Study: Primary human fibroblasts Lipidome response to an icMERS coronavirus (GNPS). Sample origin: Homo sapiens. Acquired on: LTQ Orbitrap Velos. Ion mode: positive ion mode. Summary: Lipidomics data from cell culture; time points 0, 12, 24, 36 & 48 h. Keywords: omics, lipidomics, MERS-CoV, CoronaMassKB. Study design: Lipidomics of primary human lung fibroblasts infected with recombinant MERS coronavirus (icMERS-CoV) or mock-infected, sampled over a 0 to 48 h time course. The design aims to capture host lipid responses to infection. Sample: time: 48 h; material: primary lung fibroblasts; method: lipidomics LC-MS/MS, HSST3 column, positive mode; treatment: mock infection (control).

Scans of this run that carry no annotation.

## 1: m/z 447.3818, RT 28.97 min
289.287 (20), 297.299 (5), 307.314 (9), 343.079 (4), 373.381 (4), 387.406 (12), 389.441 (14), 391.227 (16), 411.488 (4), 415.470 (6), 428.796 (4), 429.437 (100), 430.469 (16), 431.195 (63)

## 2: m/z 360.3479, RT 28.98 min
97.065 (9), 97.101 (5), 102.091 (3), 109.102 (4), 111.117 (5), 115.076 (17), 123.117 (5), 191.107 (100), 192.110 (43), 192.178 (3), 252.807 (3), 303.078 (5), 304.081 (18), 342.279 (68)

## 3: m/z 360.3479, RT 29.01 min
97.015 (9), 113.126 (4), 115.013 (71), 151.138 (5), 191.037 (10), 192.079 (5), 263.095 (11), 304.085 (4), 305.088 (100), 307.104 (14), 316.356 (3), 319.180 (10), 342.266 (25), 343.231 (19)

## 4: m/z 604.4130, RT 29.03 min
132.029 (100), 227.170 (52), 228.235 (27), 255.217 (6), 491.545 (12), 492.529 (29), 504.539 (7), 519.397 (6), 544.525 (15), 545.496 (8), 546.499 (19), 567.713 (6), 586.488 (53), 587.521 (49)

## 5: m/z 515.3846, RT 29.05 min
385.323 (7), 389.315 (9), 398.379 (7), 403.149 (7), 427.318 (7), 430.401 (7), 455.412 (19), 457.219 (10), 459.361 (36), 469.576 (7), 473.428 (23), 479.404 (11), 497.435 (100), 498.391 (35)

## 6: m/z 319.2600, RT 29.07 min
97.120 (11), 135.065 (15), 149.094 (11), 151.102 (4), 165.100 (6), 175.114 (100), 175.801 (5), 177.107 (5), 179.227 (5), 203.171 (6), 205.177 (13), 217.240 (4), 263.056 (14), 301.295 (37)

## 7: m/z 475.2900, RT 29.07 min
305.092 (3), 306.096 (11), 307.099 (10), 320.111 (4), 321.116 (4), 361.155 (8), 362.159 (42), 363.162 (64), 363.249 (6), 365.181 (4), 417.369 (10), 418.222 (30), 419.225 (100), 475.288 (7)

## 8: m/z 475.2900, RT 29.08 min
363.279 (2), 417.389 (10), 418.338 (69), 419.311 (100), 457.456 (5), 458.406 (27)

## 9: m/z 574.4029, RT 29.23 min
419.350 (9), 473.438 (27), 485.659 (11), 489.355 (14), 511.476 (11), 515.395 (70), 516.509 (25), 518.884 (12), 538.354 (12), 539.458 (27), 542.549 (9), 555.560 (24), 556.486 (100), 557.369 (79)

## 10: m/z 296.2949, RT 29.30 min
83.087 (6), 95.101 (3), 97.065 (20), 111.086 (25), 125.074 (11), 139.133 (7), 153.191 (7), 166.123 (3), 181.193 (4), 184.095 (4), 212.126 (5), 240.280 (4), 278.201 (20), 296.291 (100)

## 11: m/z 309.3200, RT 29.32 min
109.124 (15), 123.137 (18), 125.144 (10), 137.104 (10), 151.115 (12), 165.152 (13), 179.205 (9), 197.189 (9), 211.202 (18), 225.220 (14), 239.234 (12), 251.261 (19), 253.275 (15), 291.319 (100)

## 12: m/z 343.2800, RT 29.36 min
101.020 (6), 118.952 (15), 217.154 (4), 231.139 (46), 243.137 (3), 259.213 (7), 273.314 (4), 283.353 (10), 287.223 (6), 297.183 (4), 299.354 (5), 301.264 (3), 325.337 (100), 326.314 (7)

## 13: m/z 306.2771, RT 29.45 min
166.152 (28), 180.144 (7), 205.195 (7), 223.171 (10), 228.216 (8), 231.240 (7), 232.273 (7), 248.194 (6), 250.307 (8), 264.217 (17), 270.236 (14), 287.287 (10), 288.294 (100), 289.249 (18)

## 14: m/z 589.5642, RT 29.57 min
306.286 (81), 311.344 (31), 458.478 (22), 477.493 (13), 501.557 (10), 502.484 (52), 515.389 (10), 529.438 (25), 531.514 (25), 553.552 (10), 557.497 (11), 571.477 (100), 572.474 (29), 573.320 (12)

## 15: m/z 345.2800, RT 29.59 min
149.017 (7), 173.203 (4), 191.106 (3), 201.143 (100), 217.117 (3), 219.131 (11), 233.257 (3), 243.196 (4), 259.217 (3), 261.202 (4), 271.153 (4), 287.328 (3), 327.294 (27), 328.323 (3)

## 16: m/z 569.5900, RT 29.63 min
284.306 (53), 285.315 (100), 286.297 (49), 286.930 (3), 439.318 (1), 481.324 (1), 485.420 (1), 509.429 (3), 511.481 (3), 513.399 (2), 551.514 (6), 552.585 (6), 560.717 (1)

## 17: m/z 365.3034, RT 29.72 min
109.118 (3), 111.061 (3), 123.090 (4), 137.152 (2), 277.322 (3), 297.142 (32), 307.257 (12), 309.296 (3), 319.394 (3), 329.389 (7), 333.340 (100), 334.247 (3), 347.344 (47), 348.129 (3)

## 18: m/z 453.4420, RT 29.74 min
191.169 (6), 233.117 (18), 327.288 (5), 365.345 (7), 369.306 (7), 393.399 (13), 395.444 (8), 397.320 (22), 407.449 (6), 411.383 (8), 417.438 (6), 421.387 (5), 435.417 (100), 436.430 (21)

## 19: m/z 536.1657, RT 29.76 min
149.045 (62), 167.055 (19), 221.084 (10), 223.063 (8), 225.043 (8), 281.051 (58), 299.062 (100), 326.965 (7), 341.018 (7), 344.976 (32), 359.029 (14), 363.337 (12), 377.353 (7), 415.036 (19)

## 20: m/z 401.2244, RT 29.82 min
120.058 (1), 149.059 (1), 289.098 (1), 311.294 (5), 312.297 (1), 340.359 (1), 345.161 (22), 383.330 (1), 401.223 (100)

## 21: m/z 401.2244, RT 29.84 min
191.160 (3), 275.208 (3), 300.226 (4), 311.314 (21), 312.319 (6), 339.400 (5), 341.313 (4), 345.167 (100), 346.271 (6), 355.355 (5), 365.437 (4), 382.448 (13), 383.426 (45), 384.319 (6)

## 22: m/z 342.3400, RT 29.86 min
229.110 (2), 255.264 (6), 282.337 (17), 283.278 (1), 286.292 (2), 296.366 (2), 297.355 (1), 300.363 (54), 314.316 (5), 324.379 (100), 325.305 (11), 326.157 (1)

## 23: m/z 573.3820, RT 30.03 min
202.176 (68), 203.113 (61), 204.072 (14), 220.161 (19), 221.179 (18), 461.394 (40), 512.416 (15), 513.425 (22), 515.295 (29), 517.381 (17), 554.645 (19), 555.528 (100), 556.549 (24), 564.489 (13)

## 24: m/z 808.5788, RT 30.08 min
99.044 (2), 111.044 (3), 125.000 (1), 146.982 (4), 155.071 (2), 171.138 (100), 184.073 (43), 199.169 (39), 207.997 (2), 227.200 (43), 255.231 (100), 603.527 (1), 625.515 (2), 721.465 (2)

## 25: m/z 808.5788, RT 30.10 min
171.084 (21), 184.038 (13), 199.143 (21), 227.185 (30), 255.202 (100), 256.222 (5), 431.196 (5), 515.521 (3), 623.754 (12), 625.592 (8), 721.342 (9), 749.533 (28), 790.698 (18), 791.662 (64)

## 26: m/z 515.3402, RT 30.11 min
347.140 (4), 385.192 (3), 403.203 (20), 441.255 (34), 459.265 (100), 497.318 (3)

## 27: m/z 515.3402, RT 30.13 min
441.289 (17), 459.322 (100), 460.244 (2), 497.375 (10), 498.441 (2)

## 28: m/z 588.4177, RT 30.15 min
132.047 (67), 472.219 (7), 476.496 (8), 487.750 (5), 514.548 (5), 528.384 (13), 529.459 (5), 530.523 (15), 543.297 (5), 552.545 (10), 553.428 (9), 556.458 (7), 570.467 (100), 571.403 (33)

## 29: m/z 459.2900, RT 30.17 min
95.086 (1), 106.889 (1), 107.093 (1), 109.100 (2), 123.117 (3), 149.060 (3), 163.148 (2), 346.164 (2), 347.139 (9), 385.191 (3), 401.227 (3), 402.227 (35), 403.232 (100), 441.255 (14)

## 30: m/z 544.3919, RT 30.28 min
355.281 (17), 383.425 (10), 431.491 (20), 432.356 (11), 457.343 (100), 484.527 (16), 486.349 (17), 487.450 (14), 488.417 (37), 508.491 (11), 509.556 (21), 525.579 (38), 526.499 (98), 527.365 (64)
